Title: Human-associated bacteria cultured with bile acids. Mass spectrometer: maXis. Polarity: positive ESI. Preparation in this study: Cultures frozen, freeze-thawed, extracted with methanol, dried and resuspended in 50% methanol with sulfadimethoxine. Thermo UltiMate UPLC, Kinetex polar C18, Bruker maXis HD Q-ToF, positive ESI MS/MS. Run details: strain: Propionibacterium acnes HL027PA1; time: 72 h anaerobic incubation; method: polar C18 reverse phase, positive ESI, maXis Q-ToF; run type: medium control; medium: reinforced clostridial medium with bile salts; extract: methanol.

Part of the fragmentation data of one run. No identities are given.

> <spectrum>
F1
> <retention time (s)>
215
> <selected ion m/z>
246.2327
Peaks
(83.0273,221)
(84.9384,354)
(86.0385,442)
(88.0554,1715)
(102.0735,239)
(112.0080,309)
(160.9106,247)
(164.0891,336)
(174.8732,318)
(181.0123,389)
(194.9604,345)
(213.8677,221)
(228.2231,2042)
(228.9735,203)
(246.2318,10000)

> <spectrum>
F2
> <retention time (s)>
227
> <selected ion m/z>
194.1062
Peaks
(79.0329,1020)
(90.8837,961)
(91.0319,922)
(92.9612,686)
(98.0441,1196)
(107.0321,5078)
(108.0381,863)
(112.0934,765)
(126.9491,745)
(132.9130,863)
(135.0277,10000)
(136.0342,726)
(138.9162,902)
(141.0101,902)
(162.0302,961)
(163.0240,686)
(180.9201,1765)
(194.1065,2903)

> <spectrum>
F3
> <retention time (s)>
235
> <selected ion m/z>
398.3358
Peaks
(188.9016,703)
(192.9168,833)
(205.9821,964)
(218.8497,677)
(229.0900,651)
(236.7941,1354)
(237.9309,1172)
(272.9043,859)
(322.9265,703)
(372.9243,989)
(396.3250,547)
(398.3341,10000)

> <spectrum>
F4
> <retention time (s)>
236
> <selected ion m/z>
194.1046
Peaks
(77.0208,871)
(79.0332,1105)
(82.0442,703)
(84.9387,1132)
(90.9568,468)
(98.0429,442)
(104.8893,442)
(105.0497,468)
(107.0302,4500)
(123.0774,1132)
(126.9539,637)
(130.0409,442)
(135.0282,10000)
(137.0604,481)
(138.9729,455)
(149.9722,546)
(155.9593,520)
(175.9988,481)

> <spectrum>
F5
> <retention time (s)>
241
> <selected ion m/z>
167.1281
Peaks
(79.0377,884)
(81.0259,505)
(84.9406,10000)
(86.9349,569)
(102.9521,590)
(103.0358,1600)
(104.0379,737)
(120.0627,1516)
(121.0601,1685)
(122.0617,1389)
(124.0699,1494)
(125.0549,905)
(151.9895,800)
(153.0335,1158)

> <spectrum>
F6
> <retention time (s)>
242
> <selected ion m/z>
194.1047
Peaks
(79.0360,649)
(95.0396,696)
(96.9187,807)
(98.0667,665)
(105.0536,617)
(107.0297,8940)
(107.9443,1140)
(108.0342,1266)
(110.9600,728)
(116.9112,649)
(132.9090,775)
(135.0276,10000)
(145.0827,759)
(152.8921,743)
(154.0591,649)
(170.0412,633)
(186.9207,696)
(194.1054,1124)

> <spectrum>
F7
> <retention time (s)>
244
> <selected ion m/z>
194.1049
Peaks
(80.9742,696)
(84.9388,995)
(96.9171,1268)
(98.0380,1567)
(102.9310,746)
(105.0262,597)
(107.0310,9082)
(112.0362,1045)
(114.9012,895)
(122.0871,1244)
(125.0509,846)
(135.0268,10000)
(135.0770,1418)
(135.1151,497)
(136.0291,1368)
(150.0868,647)
(194.1057,920)

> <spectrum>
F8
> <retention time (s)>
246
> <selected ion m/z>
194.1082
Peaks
(91.0354,690)
(95.0289,753)
(98.9733,460)
(102.9950,711)
(107.0298,4561)
(123.0209,1234)
(125.0186,1339)
(125.9694,711)
(135.0280,10000)
(136.0323,1589)
(141.9586,1276)
(158.0272,1298)
(163.0997,627)
(165.0543,711)
(166.0814,481)

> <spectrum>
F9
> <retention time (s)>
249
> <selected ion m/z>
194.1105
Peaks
(97.9483,452)
(98.0445,402)
(107.0310,10000)
(108.9708,565)
(122.0025,414)
(123.9462,490)
(132.9113,427)
(134.8779,427)
(135.0271,8481)
(136.0318,1835)
(142.9444,452)
(148.0253,402)
(152.9233,440)
(158.9944,440)
(169.0029,402)

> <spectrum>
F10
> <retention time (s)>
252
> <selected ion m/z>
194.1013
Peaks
(78.9731,782)
(79.0309,707)
(99.9565,596)
(103.9917,912)
(107.0309,10000)
(108.0315,764)
(110.0450,707)
(114.0387,1415)
(114.8993,819)
(117.0519,726)
(119.0325,764)
(120.0113,447)
(132.9135,633)
(135.0269,9385)
(136.0299,801)
(192.0796,689)

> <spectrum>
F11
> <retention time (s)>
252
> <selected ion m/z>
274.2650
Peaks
(85.0773,108)
(86.0410,119)
(88.0561,1990)
(99.9675,145)
(102.0726,806)
(106.0678,1037)
(107.0700,147)
(110.0527,80)
(116.0133,90)
(129.9556,92)
(131.0681,80)
(213.2292,124)
(230.2402,414)
(231.2371,85)
(232.2426,85)
(256.2562,1870)
(257.2551,311)
(274.2647,10000)

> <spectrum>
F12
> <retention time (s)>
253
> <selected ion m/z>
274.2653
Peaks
(88.0561,2117)
(99.9691,95)
(102.0727,630)
(106.0682,1365)
(107.0757,89)
(230.2394,272)
(256.2533,1689)
(257.2545,189)
(274.2648,10000)

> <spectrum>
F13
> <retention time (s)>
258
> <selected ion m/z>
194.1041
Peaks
(82.0445,703)
(84.9389,847)
(97.0047,739)
(98.0440,793)
(107.0309,2954)
(108.0343,739)
(134.0192,721)
(135.0282,10000)
(136.0322,630)
(152.9398,685)
(167.0074,576)
(191.0279,811)
(194.1052,1370)

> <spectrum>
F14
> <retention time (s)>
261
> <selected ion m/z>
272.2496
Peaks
(85.0835,1592)
(88.0549,4521)
(100.0549,1528)
(102.0720,5542)
(106.0679,2993)
(107.0671,1274)
(113.9767,1242)
(145.0329,1274)
(172.9960,1338)
(176.9331,1465)
(180.9208,1592)
(183.0451,1720)
(210.9309,1401)
(213.0684,1720)
(254.2368,10000)
(256.2595,2803)
(261.1436,1401)
(272.2493,3982)

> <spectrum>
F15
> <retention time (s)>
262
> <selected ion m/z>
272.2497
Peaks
(85.0826,402)
(86.0401,1755)
(88.0566,1274)
(95.0724,588)
(100.0581,1608)
(104.0510,402)
(106.0669,441)
(114.0737,441)
(118.0678,412)
(146.9233,490)
(246.0142,618)
(254.2394,10000)
(255.2446,2196)
(256.2523,2303)
(257.2610,480)
(272.2474,1049)

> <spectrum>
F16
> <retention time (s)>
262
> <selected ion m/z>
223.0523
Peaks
(84.9183,1433)
(116.9147,1068)
(134.9135,927)
(135.0128,1293)
(142.0081,955)
(149.0896,1068)
(165.0409,1545)
(169.0344,1152)
(174.9492,955)
(176.9600,1096)
(180.9721,1124)
(190.9879,3765)
(191.9838,1461)
(207.0186,10000)
(209.0012,2979)
(209.9963,927)
(210.9981,1265)
(216.9549,983)

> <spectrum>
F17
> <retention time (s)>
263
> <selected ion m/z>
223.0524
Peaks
(84.9388,3684)
(101.9301,1191)
(106.0612,1274)
(110.0577,969)
(115.9882,1080)
(125.0194,1274)
(135.0283,1440)
(168.9818,1108)
(176.9252,1053)
(182.8925,1025)
(184.0670,1440)
(190.9875,10000)
(197.0002,1080)
(207.0203,6206)
(208.0261,2410)
(209.0010,8062)
(210.0003,4570)
(211.0017,2216)

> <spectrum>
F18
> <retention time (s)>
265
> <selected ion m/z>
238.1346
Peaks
(80.0278,728)
(86.0408,773)
(108.0624,886)
(118.9123,841)
(122.0444,818)
(136.0961,4658)
(137.0779,886)
(148.0667,818)
(149.0674,750)
(156.8703,841)
(166.0719,1159)
(178.1105,10000)
(179.1172,1932)
(181.0730,841)
(182.0221,750)
(187.0145,977)
(192.9813,750)
(213.9764,728)

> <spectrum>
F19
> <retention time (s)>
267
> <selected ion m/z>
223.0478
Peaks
(101.9291,833)
(121.0152,1505)
(151.0029,602)
(152.9144,695)
(154.9861,787)
(158.9515,880)
(161.0312,1343)
(163.0271,880)
(169.0215,1042)
(176.9652,810)
(190.9878,2037)
(191.9906,972)
(192.0489,1065)
(207.0225,10000)
(208.0093,602)
(208.9927,671)
(210.0069,1573)
(210.9798,949)

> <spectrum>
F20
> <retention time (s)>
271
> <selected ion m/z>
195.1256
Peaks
(85.9239,833)
(96.0624,772)
(102.9292,854)
(105.0259,955)
(107.0313,6240)
(108.0339,1403)
(121.0125,772)
(135.0281,10000)
(136.0280,1565)
(136.0860,732)
(169.1171,691)

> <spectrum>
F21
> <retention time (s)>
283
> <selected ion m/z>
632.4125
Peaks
(337.2477,508)
(355.2577,10000)
(356.2604,2344)
(373.2686,2737)
(374.2727,702)
(431.2731,1503)
(432.2736,431)
(447.2379,1357)
(448.2404,405)
(465.2500,2150)
(466.2539,684)
(483.2592,560)

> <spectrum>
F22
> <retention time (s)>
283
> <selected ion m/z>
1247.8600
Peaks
(373.2690,407)
(431.2731,10000)
(432.2771,2401)
(433.2791,427)
(449.2859,709)
(839.5678,6514)
(840.5702,3228)
(841.5735,905)

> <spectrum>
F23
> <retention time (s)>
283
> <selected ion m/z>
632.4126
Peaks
(355.2572,10000)
(356.2599,2544)
(373.2679,2290)
(431.2728,2781)
(432.2758,984)
(447.2368,1416)
(465.2484,2646)
(466.2520,912)
(483.2595,626)

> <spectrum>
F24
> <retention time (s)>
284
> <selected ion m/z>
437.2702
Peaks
(95.0674,804)
(107.0704,1328)
(147.0968,1538)
(159.0998,909)
(219.0471,804)
(245.1476,787)
(282.9610,961)
(319.0740,979)
(355.2551,10000)
(356.2579,2991)
(389.1372,822)
(392.2229,857)
(409.1759,2832)
(410.1764,1066)
(411.9489,857)
(427.1907,1714)
(434.2796,3198)
(435.3100,1049)

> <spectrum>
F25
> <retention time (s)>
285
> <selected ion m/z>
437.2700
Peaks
(209.1268,1387)
(227.1629,2634)
(245.1420,1465)
(246.1462,1465)
(254.1892,1346)
(355.2599,10000)
(356.2650,4495)
(357.2596,1228)
(407.1788,1465)
(408.1768,1129)
(409.1812,7979)
(410.1884,1802)
(411.2131,1584)
(425.1769,1941)
(427.1894,1862)
(428.1817,1149)
(429.1913,1208)
(434.2791,3801)

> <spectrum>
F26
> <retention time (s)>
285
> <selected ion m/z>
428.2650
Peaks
(199.1364,565)
(245.1437,414)
(355.2578,10000)
(356.2610,2681)
(373.2672,597)

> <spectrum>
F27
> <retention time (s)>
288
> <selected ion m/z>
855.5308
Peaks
(86.0404,478)
(120.0664,478)
(159.0983,544)
(337.2506,495)
(355.2619,1327)
(431.2636,940)
(447.1973,759)
(447.2363,1797)
(453.2578,1261)
(465.2487,5591)
(466.2509,1129)
(483.2587,1790)
(484.2629,940)
(651.3912,726)
(661.3867,726)
(703.8473,421)
(837.5131,519)
(855.5312,10000)

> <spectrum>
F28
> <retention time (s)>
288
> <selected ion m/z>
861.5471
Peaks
(373.2832,726)
(431.2685,3469)
(432.2733,967)
(433.2729,593)
(435.2502,677)
(453.2578,10000)
(454.2600,3145)
(466.2534,593)
(467.2585,580)
(471.2661,617)
(495.3050,605)
(651.3865,1076)
(652.3936,737)
(652.9306,593)
(658.4054,980)
(857.5432,774)
(858.5466,1246)
(861.5485,3713)

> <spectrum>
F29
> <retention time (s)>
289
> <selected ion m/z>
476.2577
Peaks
(250.1746,657)
(355.1678,464)
(355.2564,10000)
(356.2615,2396)
(357.2578,1024)
(373.2753,792)
(395.2327,560)
(431.2719,1401)
(432.0185,589)
(432.2802,4221)
(433.2755,986)
(447.2363,6309)
(448.2426,1594)
(449.2377,860)
(453.2522,609)
(465.2497,5864)
(466.2592,2068)
(467.2555,956)

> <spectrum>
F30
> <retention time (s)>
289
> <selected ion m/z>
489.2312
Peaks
(80.9288,1833)
(136.0607,1276)
(187.1419,1207)
(333.1362,1252)
(414.2223,1183)
(429.2357,2274)
(431.2757,5430)
(432.2715,1764)
(433.2388,4316)
(444.0807,1577)
(447.2409,10000)
(448.2482,1718)
(453.2569,5405)
(454.2651,1996)
(465.2499,5151)
(471.2764,1183)
(483.2597,3201)
(489.2359,2181)

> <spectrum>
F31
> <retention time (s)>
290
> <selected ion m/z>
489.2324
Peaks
(80.9274,3599)
(82.9282,2561)
(90.9581,3381)
(213.1513,1498)
(241.1795,1401)
(295.0836,1401)
(355.2545,1884)
(411.2166,1498)
(414.0546,1425)
(429.2319,4058)
(431.2644,2803)
(433.2339,2391)
(447.2393,10000)
(448.2339,2512)
(453.2547,7368)
(456.2464,1957)
(465.2544,8091)
(466.2601,1401)

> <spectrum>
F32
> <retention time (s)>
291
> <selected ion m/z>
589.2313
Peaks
(121.0724,1479)
(152.9976,1097)
(159.0996,1046)
(209.1241,1377)
(321.9865,1071)
(356.2559,1582)
(429.7277,1148)
(432.2732,1913)
(447.2441,2347)
(453.2529,10000)
(454.2484,2935)
(458.2338,1403)
(465.2480,1327)
(466.7132,1250)
(479.7662,1097)
(512.2941,1250)
(521.2429,2935)
(543.1572,1199)

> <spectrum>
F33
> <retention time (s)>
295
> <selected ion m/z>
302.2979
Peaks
(84.9401,821)
(84.9902,1339)
(88.0624,778)
(95.0300,734)
(102.0739,929)
(106.0694,2612)
(107.0412,842)
(130.8780,1274)
(130.9176,799)
(152.9516,1685)
(159.0595,864)
(163.0964,994)
(168.8930,799)
(185.9734,691)
(223.0401,886)
(230.0069,1210)
(235.0702,907)
(302.2981,10000)

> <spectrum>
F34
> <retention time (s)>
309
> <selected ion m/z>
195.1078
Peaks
(81.0126,534)
(82.9141,565)
(107.0307,1908)
(134.8898,580)
(134.9730,611)
(135.0280,10000)
(135.0705,809)
(136.0296,489)
(156.9579,580)
(165.0240,687)
(168.9363,641)
(174.9588,794)
(185.0111,519)

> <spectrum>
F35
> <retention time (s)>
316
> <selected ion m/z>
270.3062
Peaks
(85.0797,245)
(102.1099,306)
(184.1926,301)
(186.2081,5112)
(187.2128,634)
(270.3062,10000)

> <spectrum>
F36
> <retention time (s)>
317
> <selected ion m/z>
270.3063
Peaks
(102.1075,243)
(184.1980,214)
(186.2086,3804)
(187.2119,605)
(270.3062,10000)

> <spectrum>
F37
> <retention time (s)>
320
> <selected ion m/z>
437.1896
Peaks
(128.9374,1063)
(132.9723,491)
(137.0035,518)
(164.9082,690)
(185.8735,664)
(196.9305,558)
(250.9278,690)
(273.0273,478)
(279.0975,518)
(302.8970,611)
(303.1112,1262)
(303.1546,491)
(304.1167,465)
(349.2000,677)
(378.9283,438)
(392.8325,531)
(395.2416,531)
(437.1906,10000)

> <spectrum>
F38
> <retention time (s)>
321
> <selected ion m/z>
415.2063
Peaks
(91.0383,461)
(110.0534,572)
(119.0694,10000)
(120.0717,2050)
(135.0655,1648)
(281.2213,418)
(304.9986,418)

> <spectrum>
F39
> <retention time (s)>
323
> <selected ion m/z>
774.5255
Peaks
(158.9499,822)
(181.1200,584)
(214.1224,548)
(226.9367,1144)
(288.9059,536)
(294.8581,548)
(395.1234,536)
(434.8669,524)
(437.1904,10000)
(438.1974,2634)
(439.1969,1454)
(508.8966,775)
(541.7728,596)
(568.8478,524)
(576.6423,608)
(693.3655,560)
(714.8098,548)
(743.4064,787)

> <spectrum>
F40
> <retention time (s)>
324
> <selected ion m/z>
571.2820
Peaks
(90.9567,1026)
(115.0395,1241)
(128.9384,2698)
(156.0268,907)
(158.9460,1050)
(159.0569,931)
(200.9967,1026)
(210.8931,1098)
(250.9258,907)
(298.8900,1193)
(334.9155,883)
(369.9626,1050)
(437.1891,10000)
(438.1906,1002)
(438.8856,1193)
(461.8078,1002)
(469.0072,883)
(496.9655,931)

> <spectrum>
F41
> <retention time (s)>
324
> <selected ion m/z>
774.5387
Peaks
(158.9508,1085)
(226.9430,2769)
(252.1757,475)
(352.2028,516)
(402.9414,556)
(424.8480,529)
(437.1894,10000)
(437.2418,475)
(438.1924,3284)
(439.1918,583)
(488.1806,529)
(548.9426,692)
(574.8585,570)
(576.3120,665)
(578.8204,611)
(580.1813,611)
(614.8788,502)
(632.3563,516)

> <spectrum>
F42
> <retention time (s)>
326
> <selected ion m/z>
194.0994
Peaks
(79.0339,797)
(97.9734,449)
(98.0381,1262)
(107.0316,5679)
(110.0779,631)
(122.0421,498)
(132.9124,631)
(133.0489,598)
(134.0533,615)
(135.0283,10000)
(136.0287,581)
(149.0416,615)
(149.0922,565)
(162.0643,665)
(171.0403,665)
(172.9018,615)
(194.1031,1528)

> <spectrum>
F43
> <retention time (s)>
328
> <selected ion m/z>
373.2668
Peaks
(105.0494,1908)
(119.0665,2322)
(144.0782,1149)
(145.0901,2391)
(157.0895,1448)
(173.1159,1196)
(185.1236,2092)
(197.1110,1080)
(199.1399,1702)
(209.1539,1265)
(227.1728,1149)
(251.0408,1104)
(251.1072,1678)
(259.1176,1127)
(259.1618,1426)
(313.2041,1288)
(355.2531,10000)
(356.2621,1288)

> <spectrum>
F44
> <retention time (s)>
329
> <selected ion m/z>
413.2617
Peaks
(83.0275,726)
(91.0331,742)
(92.0437,541)
(99.0608,618)
(119.0689,10000)
(120.0714,1051)
(121.0774,541)
(128.9361,541)
(135.0659,1438)
(145.0840,665)
(157.0826,649)
(226.9346,572)
(230.9259,556)
(288.9662,1267)
(307.1858,572)
(358.0940,757)
(395.2763,804)
(413.2652,2983)

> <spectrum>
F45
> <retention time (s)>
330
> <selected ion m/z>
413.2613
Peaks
(80.9286,980)
(90.9545,482)
(92.9598,498)
(119.0678,10000)
(128.9388,498)
(136.0679,638)
(143.9853,684)
(156.8973,560)
(188.9024,638)
(228.8945,638)
(266.1035,544)
(276.8777,482)
(278.8822,482)
(298.8815,529)
(368.3213,560)
(379.1289,576)
(411.1970,529)
(413.2593,6079)

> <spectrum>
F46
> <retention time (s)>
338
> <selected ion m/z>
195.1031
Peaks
(86.0421,814)
(92.8781,400)
(95.0278,743)
(100.0595,700)
(107.0314,4585)
(131.0322,457)
(134.9092,529)
(135.0275,10000)
(136.0313,2000)
(141.0499,729)
(150.0959,471)
(151.0974,529)
(163.9280,428)
(167.0589,428)

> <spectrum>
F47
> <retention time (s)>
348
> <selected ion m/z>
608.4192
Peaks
(357.2728,10000)
(358.2750,2810)
(359.2802,426)
(394.2565,452)
(412.2674,402)
(412.7697,482)
(431.2436,1187)
(432.2473,457)
(449.2567,2725)
(450.2577,607)
(467.2631,927)

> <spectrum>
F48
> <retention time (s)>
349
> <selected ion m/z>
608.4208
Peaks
(247.1556,589)
(321.2517,525)
(339.2632,605)
(357.2734,10000)
(358.2751,2542)
(394.2576,476)
(403.2638,942)
(412.2708,573)
(431.2424,1708)
(432.2480,657)
(449.2542,2338)
(450.2561,1127)
(467.2638,1197)
(468.2711,546)

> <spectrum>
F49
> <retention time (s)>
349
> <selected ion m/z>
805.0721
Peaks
(357.2720,463)
(415.2775,10000)
(416.2818,2218)
(433.2892,1755)

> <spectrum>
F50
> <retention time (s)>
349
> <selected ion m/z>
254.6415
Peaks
(81.0487,1997)
(83.0625,2091)
(105.0524,1949)
(107.0689,1556)
(133.0842,2500)
(151.0602,2059)
(166.0668,1572)
(170.0609,1604)
(177.0748,1399)
(178.0783,1965)
(184.0800,3774)
(186.0762,1415)
(197.0869,2155)
(198.0970,2484)
(207.1088,3396)
(225.1197,10000)
(234.1270,1903)
(239.0834,1494)

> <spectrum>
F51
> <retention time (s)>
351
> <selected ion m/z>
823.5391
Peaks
(416.2839,892)
(427.1119,685)
(431.2476,2091)
(432.2143,514)
(437.1923,1735)
(437.2630,3091)
(438.2596,785)
(439.2736,464)
(450.2560,671)
(467.2512,671)
(618.3831,671)
(627.3932,3669)
(627.8964,1414)
(628.4023,864)
(628.8990,564)
(629.3885,471)
(821.5182,478)
(823.5408,10000)

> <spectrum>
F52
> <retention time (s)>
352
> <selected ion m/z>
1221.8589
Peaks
(437.2597,5000)
(438.2641,1124)
(824.5439,1505)
(825.5479,1677)
(826.5557,435)
(827.5366,415)
(829.5586,10000)
(830.5625,4724)
(831.5625,1460)

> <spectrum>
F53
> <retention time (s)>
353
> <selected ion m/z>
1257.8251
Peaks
(473.2379,10000)
(474.2393,1930)
(475.2373,2474)
(476.2397,490)
(829.5578,483)
(865.5349,860)
(866.5339,465)

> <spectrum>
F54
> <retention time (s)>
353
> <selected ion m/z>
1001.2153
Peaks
(357.2726,1685)
(375.2855,464)
(599.4069,422)
(599.8995,445)
(608.4192,10000)
(608.9193,7568)
(609.4207,3760)
(609.9242,720)
(610.4145,543)
(823.5433,1006)

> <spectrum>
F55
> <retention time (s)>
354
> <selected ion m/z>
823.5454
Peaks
(90.9565,646)
(431.2512,4551)
(432.2493,1131)
(437.1894,1813)
(437.2593,10000)
(439.2730,700)
(449.2593,4346)
(450.2585,1454)
(451.2788,467)
(452.2589,602)
(463.2051,440)
(467.2697,4570)
(468.2725,449)
(618.8893,521)
(627.3976,781)
(627.9029,808)
(629.9237,583)
(823.5427,8213)

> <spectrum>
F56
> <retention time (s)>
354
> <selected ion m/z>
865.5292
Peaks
(80.9263,1807)
(114.0737,1101)
(360.9312,1190)
(366.6552,1344)
(393.2206,859)
(415.2754,3281)
(437.2608,3303)
(437.3794,1057)
(438.2596,1344)
(467.2628,1432)
(468.2638,925)
(473.2420,10000)
(474.2434,4890)
(475.2404,4031)
(606.0784,1079)
(775.4188,1278)
(843.0294,1190)
(845.5607,881)

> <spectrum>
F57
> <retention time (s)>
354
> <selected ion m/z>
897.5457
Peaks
(107.9481,1729)
(226.9369,1223)
(416.2888,1489)
(501.2731,1995)
(584.8293,1037)
(615.2408,984)
(700.3176,1329)
(756.8358,984)
(815.1213,1170)
(823.1616,1356)
(841.1283,1091)
(847.5281,1329)
(848.5333,1462)
(851.4794,1862)
(851.5379,10000)
(852.5497,6543)
(853.5497,2659)
(893.5386,1117)

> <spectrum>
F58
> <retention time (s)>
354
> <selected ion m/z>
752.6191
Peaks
(136.0601,1317)
(145.0103,1205)
(161.1292,1339)
(175.1044,848)
(181.0334,893)
(215.0577,1138)
(281.1395,1027)
(360.3166,7031)
(360.9238,1049)
(361.3200,826)
(415.2770,10000)
(416.2773,2769)
(433.2788,1652)
(438.2677,1094)
(468.3256,870)
(573.2025,781)
(589.2094,870)
(598.9949,893)

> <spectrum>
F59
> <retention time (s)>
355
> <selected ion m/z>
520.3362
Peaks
(86.0770,1338)
(104.0902,2213)
(184.0609,6782)
(391.1551,955)
(395.2219,1799)
(396.2251,812)
(415.2727,1067)
(416.2890,1067)
(431.2425,9536)
(432.2496,1815)
(433.2371,1067)
(449.2540,10000)
(450.2512,2357)
(451.2852,860)
(453.2672,876)
(467.2664,5225)
(468.2630,1067)
(477.2538,1863)

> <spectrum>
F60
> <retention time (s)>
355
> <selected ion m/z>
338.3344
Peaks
(79.0328,2952)
(81.0486,2837)
(83.0657,10000)
(93.0503,2590)
(95.0660,3582)
(97.0429,3018)
(97.0817,4280)
(111.0618,3040)
(114.0739,2659)
(121.0840,4370)
(135.0984,3965)
(149.1192,3582)
(191.1644,2388)
(199.1388,2297)
(321.2502,6216)
(321.3085,2725)
(322.2646,2793)
(338.3348,4189)

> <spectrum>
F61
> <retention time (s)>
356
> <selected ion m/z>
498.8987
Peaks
(136.9038,1134)
(158.9499,1005)
(169.0831,1289)
(199.9503,1005)
(246.9518,1057)
(311.1305,1366)
(326.8918,1185)
(374.1585,1289)
(437.2598,10000)
(438.1963,1031)
(438.2655,4614)
(441.3283,1237)
(441.7264,1237)
(450.2597,1263)
(453.2624,1263)
(457.2541,1469)
(477.7697,1598)
(481.2212,928)

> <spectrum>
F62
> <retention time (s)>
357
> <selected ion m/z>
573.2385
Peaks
(82.9237,811)
(177.9612,811)
(237.1562,736)
(250.9136,679)
(261.1658,981)
(298.8877,679)
(316.8940,660)
(332.9820,698)
(415.2731,660)
(433.2847,698)
(437.2617,10000)
(438.2708,1038)
(493.1844,698)
(502.2294,736)
(505.2498,2585)
(505.9314,641)
(506.2539,1000)
(529.2026,1057)

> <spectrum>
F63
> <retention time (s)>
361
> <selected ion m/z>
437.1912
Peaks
(119.0652,789)
(128.9395,688)
(141.9517,587)
(158.9613,709)
(163.0992,648)
(178.1538,627)
(189.9772,749)
(192.1357,607)
(215.0896,931)
(264.0600,1133)
(301.8992,607)
(302.8098,688)
(303.2987,972)
(358.8733,688)
(375.8749,607)
(411.7063,1093)
(435.2772,627)
(437.1886,10000)

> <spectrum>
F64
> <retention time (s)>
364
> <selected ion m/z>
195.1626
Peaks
(77.0180,1180)
(79.0315,1036)
(83.0304,1783)
(84.0212,1012)
(91.0354,1157)
(98.0407,1373)
(107.0317,6724)
(108.0319,2361)
(120.0611,723)
(134.0801,699)
(135.0284,10000)
(135.9605,819)
(136.0324,2891)
(139.0416,1180)
(139.0945,1735)
(154.0528,795)
(154.9888,892)
(177.9623,844)

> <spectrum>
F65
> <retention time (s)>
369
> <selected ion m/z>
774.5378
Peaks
(158.9511,565)
(179.0739,889)
(201.9407,598)
(226.9397,3765)
(227.9472,759)
(324.9879,662)
(364.0146,533)
(365.8846,533)
(387.2311,872)
(397.9218,598)
(415.2883,662)
(437.1935,10000)
(438.1941,1373)
(449.1378,582)
(502.8627,549)
(554.0515,727)
(602.7960,646)
(720.7859,986)

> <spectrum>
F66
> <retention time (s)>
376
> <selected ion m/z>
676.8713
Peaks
(128.9382,1818)
(158.9520,2300)
(200.9404,10000)
(216.0417,1123)
(216.9316,2888)
(218.9141,1256)
(226.9376,2192)
(231.0889,1256)
(265.1629,1256)
(310.9165,1069)
(336.9235,2512)
(339.1147,1417)
(346.8852,989)
(348.0941,1631)
(395.2603,1604)
(401.8968,989)
(407.1703,963)
(426.8619,1685)

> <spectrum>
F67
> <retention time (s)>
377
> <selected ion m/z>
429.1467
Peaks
(90.9577,10000)
(91.0011,500)
(103.0232,591)
(135.1015,1091)
(158.9466,2773)
(163.0192,795)
(196.9174,1068)
(216.0054,841)
(226.8803,1409)
(226.9314,682)
(232.0538,704)
(266.0493,955)
(291.2516,955)
(303.0408,591)
(325.0756,841)
(329.1186,841)
(333.0762,614)
(341.1060,886)

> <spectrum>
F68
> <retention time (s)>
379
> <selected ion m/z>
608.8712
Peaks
(90.9568,1705)
(128.9359,656)
(148.9206,623)
(158.9487,984)
(200.9387,10000)
(252.8713,918)
(266.9229,590)
(268.9340,754)
(288.1513,640)
(292.8634,623)
(313.1649,640)
(316.1884,607)
(319.2216,640)
(336.9211,2213)
(370.2262,672)
(424.7425,590)
(577.3574,934)
(606.3654,787)

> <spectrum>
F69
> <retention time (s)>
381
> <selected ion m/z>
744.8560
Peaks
(90.9577,1195)
(128.9390,1091)
(158.9507,2649)
(172.9548,1013)
(200.9401,10000)
(215.0956,961)
(238.1149,1065)
(272.9415,1039)
(300.8894,1195)
(336.8747,1117)
(357.0443,1195)
(408.1916,987)
(423.1226,1247)
(493.0017,1013)
(530.9770,1195)
(604.8911,1091)
(624.8470,1065)
(656.8359,1013)

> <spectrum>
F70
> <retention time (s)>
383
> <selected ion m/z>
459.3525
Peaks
(128.9375,1265)
(144.9753,668)
(165.0327,978)
(181.0840,787)
(184.8733,1837)
(200.9346,1122)
(211.0215,1050)
(250.9802,1050)
(252.8635,1479)
(268.8731,955)
(270.8957,811)
(284.9976,1193)
(320.8512,716)
(343.1209,811)
(343.2163,645)
(378.2391,740)
(457.2726,1002)
(459.3509,10000)

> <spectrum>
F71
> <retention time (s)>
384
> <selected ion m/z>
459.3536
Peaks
(120.9760,1045)
(128.9389,1567)
(161.0043,945)
(164.9172,497)
(184.8816,970)
(221.0818,547)
(298.1126,895)
(324.9586,721)
(386.1564,945)
(401.8357,522)
(441.2911,846)
(456.1632,995)
(457.1757,821)
(459.3543,10000)

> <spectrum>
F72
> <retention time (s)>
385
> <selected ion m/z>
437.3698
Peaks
(81.0505,4497)
(93.0516,4298)
(95.0676,6997)
(101.0533,4797)
(121.0834,5000)
(135.1003,7300)
(145.0909,4298)
(173.0784,4897)
(184.8760,6498)
(190.1440,3898)
(197.1372,3898)
(247.1959,3798)
(252.8687,10000)
(333.0092,3798)
(338.3352,4398)
(385.3000,6798)
(392.1015,4797)
(419.1819,4497)

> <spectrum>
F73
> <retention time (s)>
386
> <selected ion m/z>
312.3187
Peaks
(83.0629,936)
(88.0616,779)
(111.1007,802)
(125.0784,802)
(139.0592,980)
(155.0934,713)
(178.1593,958)
(187.0994,1225)
(245.0803,847)
(253.1342,802)
(277.1021,468)
(310.3129,690)
(312.3181,10000)

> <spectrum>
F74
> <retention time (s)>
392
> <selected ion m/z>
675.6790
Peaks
(90.9564,603)
(148.9349,546)
(200.9390,10000)
(201.9427,546)
(205.1932,848)
(226.9405,2615)
(272.0159,560)
(291.1098,560)
(303.2981,646)
(321.3098,1035)
(336.9261,3118)
(338.3327,1379)
(404.9085,646)
(408.1785,690)
(488.7011,646)
(608.7629,575)
(614.1512,661)
(672.4140,575)
